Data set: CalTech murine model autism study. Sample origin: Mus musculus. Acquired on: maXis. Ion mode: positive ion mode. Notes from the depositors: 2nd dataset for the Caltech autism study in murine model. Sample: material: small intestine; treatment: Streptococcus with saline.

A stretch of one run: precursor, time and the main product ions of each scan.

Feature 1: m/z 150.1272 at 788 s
150.1280 100
119.7563 3

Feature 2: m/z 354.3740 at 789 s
354.3758 100
352.0786 8
336.3584 8
311.1759 10
310.9855 8
308.7098 9
305.1687 9
298.3094 7
269.8824 6
265.1761 9
245.0630 10
238.1457 11
166.0825 7
149.0602 7
121.1004 14
94.9877 7
93.0658 8
88.0756 12

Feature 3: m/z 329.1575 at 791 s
329.1573 100
327.2281 14
327.1630 20
327.0586 13
312.2382 14
307.0212 14
305.1932 13
304.9115 10
286.9968 13
283.1527 17
282.9003 14
281.9046 42
280.9131 9
271.1011 11
265.8795 8
264.8836 10
263.8920 25
260.8840 11
257.0050 9
253.9122 10
243.1086 10
240.8738 14
235.8973 16
229.9024 13
228.8603 9
214.8890 13
212.8808 9
210.1891 12
203.0016 8
196.8671 9
158.9659 33
145.0794 10
122.0758 12
117.9562 10
114.0890 8
90.9788 21

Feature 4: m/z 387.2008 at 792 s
387.1975 100
385.3529 4
385.2901 27
385.2565 32
385.1869 11
384.0472 5
377.7030 8
375.7647 9
371.2214 5
355.2310 9
342.1906 5
341.1920 5
340.9607 7
340.1133 5
339.3397 5
339.2489 6
323.2250 5
314.2817 7
286.9944 7
267.0511 5
254.0953 7
225.1400 9
219.0646 5
180.8719 7
156.9876 6
135.0271 7
132.1027 8
97.0992 7
90.9734 7
80.9487 3

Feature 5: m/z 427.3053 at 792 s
427.3016 100
425.2564 8
425.1971 5
425.1542 6
424.4926 5
424.4330 12
418.2473 5
411.0005 5
397.7405 5
388.9869 5
386.9807 5
383.9403 6
381.9841 4
380.7499 4
370.8596 8
361.8238 5
359.1213 6
357.8078 5
357.3701 6
351.1562 4
350.3089 8
348.1473 4
261.0331 5
248.1700 9
236.0625 5
232.0779 5
223.0842 7
218.8481 5
213.9440 5
191.1067 4
165.0902 6
140.0712 5
133.0882 5
115.9630 6
92.9233 6
80.9417 7

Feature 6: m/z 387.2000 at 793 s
387.2020 100
385.3457 7
385.3001 15
385.2578 59
385.1999 8
385.1367 5
384.2264 3
384.0300 5
355.1023 4
345.2113 9
342.7040 7
341.1933 12
341.1691 5
339.3439 4
327.3347 5
303.9934 5
284.8188 5
283.2409 6
283.1555 6
283.0306 6
281.1059 6
277.0793 7
250.0829 5
231.0732 5
217.0728 6
216.9318 9
214.8782 9
190.8980 8
162.9112 6
150.0893 8
144.0310 5
135.1211 7
133.9735 5

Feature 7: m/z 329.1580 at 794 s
329.1546 100
310.3163 8
306.9138 14
288.9083 10
286.9079 10
286.8614 10
284.8930 8
283.9045 21
283.1568 14
281.9012 20
281.1093 10
280.9002 18
276.9113 17
263.8914 31
262.9111 16
258.8844 14
250.0258 11
247.8803 10
245.0703 10
243.8656 9
240.8736 11
237.9152 9
237.8901 11
236.8882 11
235.8954 18
230.8916 11
223.8895 8
218.8829 8
217.8817 12
169.0108 11
162.9072 17
135.0018 9
125.9889 8
118.9657 11
98.9160 14
90.9787 10

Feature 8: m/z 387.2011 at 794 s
387.2021 100
385.3044 9
385.2498 28
382.8296 6
381.7881 5
379.3295 6
351.8406 10
343.7793 6
341.1999 7
340.2498 7
339.3390 4
329.1491 6
305.2363 6
304.2952 9
284.8220 9
272.1511 6
254.9020 8
223.0633 7
216.9195 6
201.0027 7
190.9021 8
184.8955 5
180.8665 6
179.8704 9
176.1284 8
172.0415 6
145.0167 8
125.0989 10
117.9804 16
114.0893 10
90.9811 10
80.9505 5
79.0600 10

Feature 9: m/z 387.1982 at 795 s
387.2017 100
385.2992 17
385.2595 66
384.7123 4
363.8241 6
347.0127 4
339.3465 4
339.1992 5
329.1414 8
322.9224 7
297.3141 10
296.7989 5
286.2308 8
283.1470 9
276.0584 4
245.1076 6
218.9255 6
207.0171 8
206.1984 8
186.1741 6
179.0912 7
162.9051 7
145.0141 8
135.9698 8
132.9992 4
132.9834 4
131.0133 11
80.9477 4

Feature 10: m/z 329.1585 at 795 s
329.1571 100
327.2686 10
327.1786 14
304.9197 9
295.6843 12
286.9833 6
286.9149 7
286.3062 8
286.0894 12
284.8713 10
282.9041 18
282.2757 7
281.8985 6
280.8979 7
280.8482 6
263.8917 19
262.8979 14
254.9095 10
248.9835 10
245.8805 16
245.0753 12
240.8784 10
235.9014 14
234.8981 10
232.8595 8
230.8934 9
224.0734 9
190.9028 6
169.0488 8
162.9045 8
162.0048 7
158.9651 10
149.0604 10
117.0643 8
91.0535 5
80.9486 10

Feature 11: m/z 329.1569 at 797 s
329.1567 100
327.3634 10
327.2519 8
327.1336 8
325.1125 6
302.8233 12
294.8895 9
287.9053 6
286.2987 9
283.1528 20
282.2769 9
281.9037 27
279.8953 6
264.8848 7
263.8892 41
257.9071 7
256.8889 7
253.9017 9
245.8773 13
244.0935 10
242.8941 7
239.8754 9
238.8961 7
235.8836 19
232.8562 8
225.1259 9
216.8800 6
213.1597 9
212.8826 18
211.8919 9
188.0721 10
177.1117 10
167.1365 12
162.9085 21
160.9919 12
117.9606 8

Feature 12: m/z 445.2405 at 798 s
445.2426 100
443.3349 31
443.2961 18
443.2330 7
443.0044 5
434.7903 5
434.2893 4
428.2939 4
427.3247 5
426.7417 4
424.2793 5
423.2885 3
415.0050 9
399.2291 12
384.9972 3
381.9384 5
346.8680 3
342.7707 8
342.1884 6
337.1625 7
305.8022 4
279.0876 4
266.9736 5
262.9310 3
234.1267 3
227.0615 3
200.0304 5
168.9644 3
163.0732 6
107.9599 4
97.0877 5
80.9474 6
